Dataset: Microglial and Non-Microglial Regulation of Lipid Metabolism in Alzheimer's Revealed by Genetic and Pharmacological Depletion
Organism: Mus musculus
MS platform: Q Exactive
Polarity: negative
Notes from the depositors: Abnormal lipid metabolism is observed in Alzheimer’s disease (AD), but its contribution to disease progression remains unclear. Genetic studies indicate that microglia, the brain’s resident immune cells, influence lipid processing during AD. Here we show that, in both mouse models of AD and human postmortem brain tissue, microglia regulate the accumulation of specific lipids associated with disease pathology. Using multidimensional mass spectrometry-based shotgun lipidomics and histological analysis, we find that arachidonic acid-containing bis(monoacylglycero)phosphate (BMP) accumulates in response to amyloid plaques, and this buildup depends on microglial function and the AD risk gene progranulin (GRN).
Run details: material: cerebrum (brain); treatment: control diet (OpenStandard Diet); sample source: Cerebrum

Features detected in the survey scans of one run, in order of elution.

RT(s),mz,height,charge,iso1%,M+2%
195,744.951,2.9e4,-,-,-
195,650.940,2.9e4,-,-,-
195,904.615,2.9e4,3,105,-
195,752.846,2.9e4,-,-,-
195,902.931,2.9e4,-,-,-
195,876.427,2.8e4,-,-,-
195,950.920,2.8e4,-,-,-
195,906.631,2.8e4,1,64,-
195,768.954,2.7e4,-,-,-
195,934.940,2.7e4,-,-,-
195,926.423,2.7e4,-,-,-
195,592.404,2.7e4,-,-,-
195,840.527,2.6e4,-,-,-
195,859.426,2.6e4,1,49,-
195,704.958,2.6e4,-,-,-
195,937.938,2.6e4,-,-,-
195,740.939,2.5e4,-,-,-
195,863.562,2.5e4,-,-,-
195,780.948,2.5e4,-,-,-
195,788.972,2.5e4,-,-,-
195,809.429,2.5e4,1,78,-
195,641.945,2.5e4,-,-,-
195,688.480,2.5e4,-,-,-
195,808.511,2.5e4,1,82,-
195,862.605,2.5e4,-,-,-
195,769.499,2.4e4,-,-,-
195,844.560,2.4e4,-,-,-
195,724.944,2.4e4,-,-,-
195,664.346,2.4e4,-,-,-
195,976.781,2.4e4,-,-,-
195,760.439,2.3e4,-,-,-
195,891.640,2.3e4,-,-,-
195,726.959,2.3e4,-,-,-
195,844.944,2.3e4,-,-,-
195,597.426,2.2e4,-,-,-
195,807.498,2.2e4,-,-,-
195,610.955,2.2e4,-,-,-
195,593.285,2.2e4,-,-,-
195,893.427,2.2e4,2,54,-
195,962.970,2.1e4,-,-,-
195,686.855,2.1e4,-,-,-
195,617.354,2.1e4,-,-,-
195,627.450,2.1e4,-,-,-
195,700.525,2.0e4,-,-,-
195,786.563,2.0e4,-,-,-
195,742.536,2.0e4,-,-,-
195,764.521,1.9e4,-,-,-
195,650.401,1.9e4,-,-,-
195,702.513,1.9e4,-,-,-
195,765.308,1.9e4,-,-,-
195,749.407,1.9e4,-,-,-
195,640.945,1.9e4,-,-,-
195,983.916,1.8e4,-,-,-
195,844.639,1.8e4,-,-,-
195,727.507,1.8e4,-,-,-
195,797.529,1.8e4,1,75,-
195,643.552,1.7e4,-,-,-
195,841.499,1.7e4,-,-,-
195,837.944,1.7e4,-,-,-
195,748.483,1.7e4,-,-,-
195,656.940,1.6e4,-,-,-
195,924.919,1.6e4,-,-,-
195,649.277,1.6e4,-,-,-
195,626.443,1.6e4,-,-,-
195,618.446,1.5e4,-,-,-
195,590.675,1.5e4,-,-,-
195,720.469,1.5e4,-,-,-
195,886.938,1.5e4,-,-,-
195,785.550,1.5e4,-,-,-
195,846.526,1.4e4,-,-,-
195,758.531,1.4e4,-,-,-
195,776.957,1.4e4,-,-,-
195,773.992,1.4e4,-,-,-
195,598.706,1.4e4,-,-,-
195,868.430,1.4e4,-,-,-
195,940.925,1.4e4,-,-,-
195,673.391,1.4e4,-,-,-
195,736.438,1.4e4,-,-,-
195,689.386,1.4e4,-,-,-
195,823.529,1.4e4,-,-,-
195,723.454,1.4e4,-,-,-
195,922.917,1.3e4,-,-,-
195,588.678,1.3e4,-,-,-
195,606.961,1.2e4,-,-,-
195,760.484,1.2e4,-,-,-
195,603.249,1.2e4,-,-,-
195,805.470,1.2e4,-,-,-
195,730.545,1.2e4,-,-,-
195,678.906,1.2e4,-,-,-
195,638.293,1.1e4,-,-,-
196,806.543,1.6e4,-,-,-
196,630.265,1.3e4,-,-,-
196,818.434,1.2e4,-,-,-
196,831.534,8.9e3,-,-,-
196,625.292,8.2e3,-,-,-
196,818.951,9.4e3,-,-,-
197,787.565,8.1e3,-,-,-
197,628.909,6.9e3,-,-,-
197,890.637,4.9e4,-,-,-
197,701.510,3.6e4,-,-,-
